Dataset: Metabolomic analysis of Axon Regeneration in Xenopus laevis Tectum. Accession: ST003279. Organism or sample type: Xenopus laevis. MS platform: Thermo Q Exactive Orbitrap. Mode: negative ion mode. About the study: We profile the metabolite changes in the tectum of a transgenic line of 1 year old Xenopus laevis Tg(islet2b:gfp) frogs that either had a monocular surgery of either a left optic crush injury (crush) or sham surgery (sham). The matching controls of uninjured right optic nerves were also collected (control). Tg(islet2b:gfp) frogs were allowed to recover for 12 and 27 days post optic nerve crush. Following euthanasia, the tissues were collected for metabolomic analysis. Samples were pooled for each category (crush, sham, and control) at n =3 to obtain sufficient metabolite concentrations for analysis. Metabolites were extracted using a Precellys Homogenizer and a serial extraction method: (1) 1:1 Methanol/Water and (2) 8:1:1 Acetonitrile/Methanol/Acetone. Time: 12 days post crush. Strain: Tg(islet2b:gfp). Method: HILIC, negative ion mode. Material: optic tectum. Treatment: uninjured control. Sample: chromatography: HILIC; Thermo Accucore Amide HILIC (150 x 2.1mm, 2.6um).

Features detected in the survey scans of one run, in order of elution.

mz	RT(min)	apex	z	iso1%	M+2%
126.9212	2.98	2.5e5	-	-	-
124.9233	2.98	2.3e5	-	-	-
172.0819	2.98	1.6e5	-	-	-
789.5163	2.98	1.1e5	-	-	-
87.7257	2.98	1.0e5	-	-	-
810.5088	2.98	6.8e4	-	-	-
245.9473	2.98	6.7e4	-	-	-
87.7281	2.98	5.0e4	-	-	-
138.0046	3.00	1.6e5	-	-	-
206.1126	3.00	1.4e5	-	-	-
372.1303	3.00	1.4e5	-	-	-
228.9939	3.00	1.3e5	-	-	-
128.0165	3.00	1.2e5	-	-	-
137.0446	3.00	1.1e5	-	-	-
90.5178	3.00	7.8e4	-	-	-
228.0511	3.00	7.3e4	-	-	-
172.0809	3.00	7.2e4	-	-	-
87.7272	3.00	6.1e4	-	-	-
113.0193	3.00	5.7e4	-	-	-
166.0503	3.00	5.0e4	-	-	-
157.0246	3.00	3.9e4	-	-	-
115.0197	3.01	8.4e4	-	-	-
91.4907	3.01	5.8e4	-	-	-
194.9881	3.01	5.4e4	-	-	-
178.9768	3.01	4.4e4	-	-	-
206.0124	3.03	1.4e5	-	-	-
116.0206	3.03	9.8e4	-	-	-
87.7234	3.03	9.0e4	-	-	-
193.0348	3.03	4.3e4	-	-	-
135.0432	3.05	1.1e5	-	-	-
87.7236	3.05	8.3e4	-	-	-
232.1090	3.07	3.6e5	-	-	-
215.1380	3.07	3.6e5	-	-	-
197.0424	3.07	3.5e5	-	-	-
135.0495	3.07	3.4e5	-	-	-
264.1356	3.07	3.1e5	-	-	-
91.0255	3.07	3.1e5	-	-	-
135.9700	3.07	2.9e5	-	-	-
172.0925	3.07	2.6e5	-	-	-
205.8392	3.07	2.5e5	-	-	-
78.9176	3.07	2.3e5	-	-	-
181.0555	3.07	1.8e5	-	-	-
172.0202	3.07	1.8e5	-	-	-
91.0142	3.07	1.8e5	-	-	-
90.9915	3.07	1.4e5	-	-	-
594.3226	3.07	1.4e5	-	-	-
422.2304	3.07	1.4e5	-	-	-
215.9710	3.07	1.4e5	-	-	-
213.9730	3.07	1.3e5	-	-	-
91.0186	3.07	1.3e5	-	-	-
172.1107	3.07	1.3e5	-	-	-
209.0677	3.07	1.2e5	-	-	-
91.0719	3.07	1.1e5	-	-	-
90.9527	3.07	9.8e4	-	-	-
433.2360	3.07	9.4e4	-	-	-
218.1296	3.07	9.2e4	-	-	-
772.5296	3.07	8.4e4	-	-	-
190.0036	3.07	7.8e4	-	-	-
135.0189	3.07	6.8e4	-	-	-
346.1870	3.07	6.3e4	-	-	-
135.0748	3.10	3.0e5	-	-	-
219.0903	3.12	1.7e5	-	-	-
140.9851	3.12	1.1e5	-	-	-
87.7214	3.12	8.6e4	-	-	-
746.5137	3.12	7.7e4	-	-	-
788.5246	3.12	5.8e4	-	-	-
344.9792	3.12	5.2e4	-	-	-
170.0231	3.13	3.8e5	-	-	-
88.0027	3.13	3.8e5	-	-	-
190.0538	3.13	3.4e5	-	-	-
190.9999	3.13	2.6e5	-	-	-
198.8079	3.13	2.5e5	-	-	-
164.0040	3.13	2.4e5	-	-	-
345.1836	3.13	2.0e5	-	-	-
287.1516	3.13	1.1e5	-	-	-
169.9910	3.13	9.9e4	-	-	-
203.7986	3.13	9.2e4	-	-	-
249.0434	3.13	8.7e4	-	-	-
182.9879	3.13	7.5e4	-	-	-
762.5091	3.13	7.4e4	-	-	-
87.7202	3.13	7.0e4	-	-	-
190.1175	3.13	5.3e4	-	-	-
172.0928	3.19	2.1e5	-	-	-
254.0801	3.19	2.0e5	-	-	-
332.0967	3.19	1.1e5	-	-	-
281.0992	3.19	9.9e4	-	-	-
256.0773	3.19	6.6e4	-	-	-
194.9881	3.19	5.3e4	-	-	-
90.5176	3.19	5.2e4	-	-	-
91.0254	3.20	2.7e5	-	-	-
90.9789	3.20	1.6e5	-	-	-
90.9909	3.20	1.4e5	-	-	-
90.9777	3.20	9.2e4	-	-	-
84.9499	3.20	4.7e4	-	-	-
186.0013	3.24	2.5e5	-	-	-
194.0665	3.24	6.2e4	-	-	-
189.9308	3.27	2.3e5	-	-	-
172.0936	3.27	9.8e4	-	-	-
166.8324	3.27	6.4e4	-	-	-
180.8128	3.29	2.5e5	-	-	-
232.1090	3.29	2.0e5	-	-	-
314.1126	3.29	1.3e5	-	-	-
204.7911	3.29	1.1e5	-	-	-
206.7888	3.29	9.4e4	-	-	-
118.0135	3.29	8.2e4	-	-	-
87.7213	3.29	7.5e4	-	-	-
192.0508	3.29	5.6e4	-	-	-
148.0606	3.29	5.0e4	-	-	-
135.0748	3.31	3.0e5	-	-	-
191.8545	3.31	2.4e5	-	-	-
328.1282	3.31	1.7e5	-	-	-
594.3223	3.31	1.2e5	-	-	-
300.0968	3.31	1.1e5	-	-	-
191.9283	3.31	9.1e4	-	-	-
172.8671	3.31	8.8e4	-	-	-
269.7462	3.31	7.4e4	-	-	-
152.9246	3.31	7.0e4	-	-	-
135.0037	3.31	6.7e4	-	-	-
125.8992	3.31	6.5e4	-	-	-
311.1690	3.31	5.3e4	-	-	-
287.0783	3.31	5.3e4	-	-	-
221.8003	3.33	3.6e5	-	-	-
223.7983	3.33	3.0e5	-	-	-
136.8609	3.33	2.8e5	-	-	-
231.9315	3.33	2.4e5	-	-	-
188.9326	3.33	2.3e5	-	-	-
123.9010	3.33	2.1e5	-	-	-
180.8990	3.33	2.0e5	-	-	-
225.7956	3.33	1.9e5	-	-	-
131.0339	3.33	1.5e5	-	-	-
82.9529	3.33	1.4e5	-	-	-
185.8650	3.33	1.3e5	-	-	-
332.1231	3.33	1.2e5	-	-	-
197.8893	3.33	1.2e5	-	-	-
108.9345	3.33	1.1e5	-	-	-
194.9238	3.33	1.1e5	-	-	-
245.9473	3.33	1.1e5	-	-	-
182.8099	3.33	9.5e4	-	-	-
212.8839	3.33	9.5e4	-	-	-
170.8701	3.33	9.3e4	-	-	-
249.9420	3.33	7.9e4	-	-	-
789.4931	3.33	6.6e4	-	-	-
125.8981	3.33	6.5e4	-	-	-
193.0348	3.33	6.4e4	-	-	-
138.0046	3.33	5.5e4	-	-	-
175.9804	3.33	5.4e4	-	-	-
265.8773	3.33	5.3e4	-	-	-
128.0172	3.33	4.6e4	-	-	-
219.0904	3.33	4.5e4	-	-	-
75.0074	3.34	3.5e5	-	-	-
90.5178	3.34	1.0e5	-	-	-
182.8961	3.34	7.0e4	-	-	-
122.0236	3.34	4.0e4	-	-	-
280.9618	3.36	4.5e4	-	-	-
203.0182	3.36	4.3e4	-	-	-
91.0124	3.38	2.8e5	-	-	-
192.9283	3.38	2.6e5	-	-	-
191.9231	3.38	2.3e5	-	-	-
226.9783	3.38	1.4e5	-	-	-
199.8864	3.38	6.4e4	-	-	-
207.9308	3.38	5.7e4	-	-	-
93.0090	3.38	4.9e4	-	-	-
206.8711	3.38	3.6e4	-	-	-
241.8989	3.40	3.6e5	-	-	-
145.9408	3.40	1.2e5	-	-	-
207.9181	3.40	1.1e5	-	-	-
90.9867	3.41	1.9e5	-	-	-
328.1281	3.41	1.4e5	-	-	-
80.9731	3.41	1.4e5	-	-	-
142.8957	3.41	6.1e4	-	-	-
172.0913	3.43	3.2e5	-	-	-
248.0401	3.43	2.5e5	-	-	-
91.0181	3.43	1.9e5	-	-	-
224.8267	3.43	1.3e5	-	-	-
158.8459	3.43	6.6e4	-	-	-
157.0498	3.43	6.2e4	-	-	-
91.0209	3.45	1.2e5	-	-	-
187.8603	3.47	2.7e5	-	-	-
241.7578	3.48	3.2e5	-	-	-
91.0255	3.48	2.5e5	-	-	-
239.7602	3.48	2.4e5	-	-	-
259.8164	3.48	2.1e5	-	-	-
245.7524	3.48	9.0e4	-	-	-
193.8150	3.50	3.4e5	-	-	-
92.0084	3.50	1.8e5	-	-	-
87.7236	3.52	9.7e4	-	-	-
91.0949	3.52	8.1e4	-	-	-
91.0895	3.52	5.8e4	-	-	-
91.0406	3.52	5.4e4	-	-	-
90.9090	3.52	5.2e4	-	-	-
146.0450	3.52	4.5e4	-	-	-
91.0175	3.54	1.7e5	-	-	-
73.9693	3.54	5.8e4	-	-	-
789.4795	3.55	6.5e4	-	-	-
171.0071	3.57	2.6e5	-	-	-
144.9224	3.57	1.9e5	-	-	-
84.0078	3.57	1.5e5	-	-	-
254.0802	3.57	1.2e5	-	-	-
258.0466	3.57	8.4e4	-	-	-
170.0231	3.57	7.2e4	-	-	-
253.8268	3.57	6.1e4	-	-	-
381.1604	3.57	5.8e4	-	-	-
196.8422	3.57	4.9e4	-	-	-
172.0908	3.59	3.4e5	-	-	-
115.9196	3.59	3.4e5	-	-	-
178.9766	3.59	2.2e5	-	-	-
164.0040	3.59	1.9e5	-	-	-
136.0273	3.59	1.7e5	-	-	-
345.1836	3.59	1.6e5	1	24	-
190.0538	3.59	1.6e5	-	-	-
332.0967	3.59	1.3e5	-	-	-
386.0749	3.59	1.1e5	-	-	-
153.8677	3.59	8.7e4	-	-	-
173.0042	3.59	8.3e4	-	-	-
115.0026	3.59	6.3e4	-	-	-
236.0869	3.61	3.3e5	-	-	-
391.1893	3.61	3.0e5	-	-	-
156.0559	3.61	3.0e5	-	-	-
139.0010	3.61	2.6e5	-	-	-
281.0992	3.61	2.4e5	-	-	-
135.9700	3.61	1.9e5	-	-	-
105.9593	3.61	1.4e5	-	-	-
328.1282	3.61	1.3e5	-	-	-
194.9881	3.61	8.9e4	-	-	-
762.5088	3.61	8.8e4	-	-	-
790.5400	3.61	8.5e4	-	-	-
182.9880	3.61	8.0e4	-	-	-
261.1440	3.61	7.3e4	-	-	-
124.9539	3.61	6.9e4	-	-	-
168.9887	3.61	6.8e4	-	-	-
219.0897	3.61	6.4e4	-	-	-
252.0142	3.61	6.3e4	-	-	-
277.1307	3.61	6.1e4	-	-	-
378.9453	3.61	5.5e4	-	-	-
181.8368	3.61	5.0e4	-	-	-
70.6258	3.62	3.0e4	-	-	-
850.5617	3.64	3.0e5	-	-	-
91.0250	3.64	2.7e5	-	-	-
159.0654	3.64	8.9e4	-	-	-
90.9099	3.64	8.4e4	-	-	-
220.0989	3.64	4.9e4	-	-	-
441.5027	3.64	3.1e4	-	-	-
90.9867	3.66	3.0e5	-	-	-
824.5463	3.66	1.4e5	-	-	-
249.0993	3.66	7.9e4	-	-	-
263.1151	3.66	6.7e4	-	-	-
172.0766	3.66	4.9e4	-	-	-
167.8360	3.66	4.0e4	-	-	-
90.9788	3.68	3.5e5	-	-	-
91.0179	3.68	2.2e5	-	-	-
826.5620	3.68	1.7e5	1	65	-
149.0446	3.68	7.6e4	-	-	-
87.7219	3.68	5.7e4	-	-	-
185.0217	3.68	5.6e4	-	-	-
130.0136	3.68	5.2e4	-	-	-
91.0255	3.69	3.3e5	-	-	-
90.9325	3.69	1.1e5	-	-	-
281.1257	3.69	5.1e4	-	-	-
126.0298	3.69	4.5e4	-	-	-
90.9794	3.71	3.4e5	-	-	-
162.8381	3.71	2.5e5	-	-	-
256.0496	3.71	1.7e5	-	-	-
91.0204	3.71	1.5e5	-	-	-
90.5175	3.71	1.1e5	-	-	-
198.0264	3.71	6.7e4	-	-	-
344.9793	3.71	6.7e4	-	-	-
142.0136	3.71	4.1e4	-	-	-
135.0748	3.73	3.4e5	-	-	-
132.8668	3.73	2.8e5	-	-	-
287.1516	3.73	1.1e5	-	-	-
144.0656	3.73	5.8e4	-	-	-
203.7987	3.75	8.6e4	-	-	-
876.5768	3.75	8.0e4	-	-	-
196.8423	3.75	4.9e4	-	-	-
114.0185	3.75	3.9e4	-	-	-
123.0189	3.75	3.5e4	-	-	-
103.0137	3.78	2.2e5	-	-	-
172.0943	3.78	1.2e5	-	-	-
115.0138	3.78	7.8e4	-	-	-
131.0703	3.78	6.8e4	-	-	-
297.9591	3.78	6.6e4	-	-	-
91.0257	3.80	3.8e5	-	-	-
825.5493	3.80	7.7e4	-	-	-
91.0177	3.82	2.5e5	-	-	-
87.7205	3.82	8.4e4	-	-	-
91.0399	3.82	6.2e4	-	-	-
147.0290	3.82	3.5e4	-	-	-
87.7210	3.83	8.6e4	-	-	-
552.2736	3.83	7.8e4	-	-	-
172.0270	3.83	5.1e4	-	-	-
220.0994	3.83	4.5e4	-	-	-
172.0928	3.87	1.9e5	-	-	-
139.0010	3.87	1.8e5	-	-	-
248.0401	3.87	1.4e5	-	-	-
826.5615	3.87	1.2e5	-	-	-
225.7956	3.87	9.7e4	-	-	-
112.9981	3.87	8.8e4	-	-	-
206.1125	3.87	7.2e4	-	-	-
218.1296	3.87	7.1e4	-	-	-
275.8243	3.89	8.4e4	-	-	-
219.0901	3.89	8.1e4	-	-	-
196.0722	3.89	6.0e4	-	-	-
87.7261	3.89	5.8e4	-	-	-
159.9936	3.89	4.6e4	-	-	-
224.8266	3.90	3.7e5	-	-	-
226.8237	3.90	1.5e5	-	-	-
102.0184	3.90	1.0e5	-	-	-
124.9539	3.90	6.9e4	-	-	-
172.0642	3.90	4.8e4	-	-	-
221.8003	3.92	1.7e5	-	-	-
94.0101	3.92	1.5e5	-	-	-
159.0655	3.92	1.2e5	-	-	-
212.8837	3.92	9.8e4	-	-	-
126.9040	3.92	8.6e4	-	-	-
78.9176	3.92	5.3e4	-	-	-
187.0970	3.94	3.5e5	-	-	-
515.7870	3.94	3.4e5	-	-	-
191.8545	3.94	3.0e5	-	-	-
188.9326	3.94	2.8e5	-	-	-
180.8989	3.94	2.8e5	-	-	-
209.8334	3.94	2.7e5	-	-	-
249.9419	3.94	2.6e5	-	-	-
191.9231	3.94	2.5e5	-	-	-
197.8893	3.94	2.4e5	-	-	-
233.9306	3.94	2.2e5	-	-	-
145.9408	3.94	2.2e5	-	-	-
245.9473	3.94	1.8e5	-	-	-
352.8539	3.94	1.7e5	-	-	-
215.8681	3.94	1.7e5	-	-	-
185.8651	3.94	1.6e5	-	-	-
225.8970	3.94	1.4e5	-	-	-
207.9308	3.94	1.4e5	-	-	-
231.8104	3.94	1.4e5	-	-	-
789.5041	3.94	1.2e5	-	-	-
191.9284	3.94	1.2e5	-	-	-
217.8653	3.94	1.0e5	-	-	-
285.9088	3.94	9.9e4	-	-	-
325.1846	3.94	9.9e4	-	-	-
182.8961	3.94	9.2e4	-	-	-
180.8117	3.94	8.2e4	-	-	-
112.0029	3.94	7.4e4	-	-	-
108.9345	3.94	7.2e4	-	-	-
144.8931	3.94	6.8e4	-	-	-
123.0189	3.94	6.4e4	-	-	-
113.0193	3.94	6.2e4	-	-	-
156.0658	3.94	4.6e4	-	-	-
164.0346	3.94	3.7e4	-	-	-
91.0179	3.96	3.7e5	-	-	-
131.0339	3.96	2.6e5	-	-	-
116.0342	3.96	1.9e5	-	-	-
498.7841	3.96	1.7e5	-	-	-
160.0221	3.96	1.6e5	-	-	-
162.0859	3.96	1.6e5	-	-	-
126.9348	3.96	1.5e5	-	-	-
469.7815	3.96	1.4e5	-	-	-
101.0232	3.96	1.4e5	-	-	-
142.8957	3.96	1.2e5	-	-	-
243.8994	3.96	1.2e5	-	-	-
789.5180	3.96	1.0e5	-	-	-
175.9805	3.96	8.3e4	-	-	-
193.9236	3.96	8.3e4	-	-	-
166.0614	3.96	8.1e4	-	-	-
172.8671	3.96	7.7e4	-	-	-
193.0348	3.96	7.6e4	-	-	-
171.0654	3.96	7.4e4	-	-	-
136.8609	3.97	3.4e5	-	-	-
129.0547	3.97	3.4e5	-	-	-
207.9182	3.97	2.7e5	-	-	-
150.0664	3.97	2.3e5	-	-	-
177.8648	3.97	2.0e5	-	-	-
164.8353	3.97	2.0e5	-	-	-
135.9700	3.97	1.9e5	-	-	-
121.0284	3.97	1.9e5	-	-	-
97.0283	3.97	1.5e5	-	-	-
91.4905	3.97	1.1e5	-	-	-
180.8129	3.97	1.1e5	-	-	-
90.5180	3.97	1.1e5	-	-	-
87.7250	3.97	1.0e5	-	-	-
232.8585	3.97	1.0e5	-	-	-
300.0968	3.97	1.0e5	-	-	-
328.1281	3.97	9.8e4	-	-	-
233.8082	3.97	9.0e4	-	-	-
173.0813	3.97	8.1e4	-	-	-
194.0665	3.97	7.8e4	-	-	-
141.8671	3.97	7.0e4	-	-	-
159.8779	3.97	6.7e4	-	-	-
181.8602	3.97	6.3e4	-	-	-
878.4989	3.99	3.4e5	1	53	-
85.0030	3.99	2.2e5	-	-	-
123.9010	3.99	1.5e5	-	-	-
194.9238	3.99	1.4e5	-	-	-
223.7981	3.99	1.4e5	-	-	-
124.9829	3.99	1.4e5	-	-	-
179.8616	3.99	1.2e5	-	-	-
138.8592	3.99	1.0e5	-	-	-
157.0498	3.99	8.2e4	-	-	-
206.0124	3.99	5.9e4	-	-	-
156.0558	4.01	2.3e5	-	-	-
117.0546	4.01	1.4e5	-	-	-
118.0134	4.01	9.3e4	-	-	-
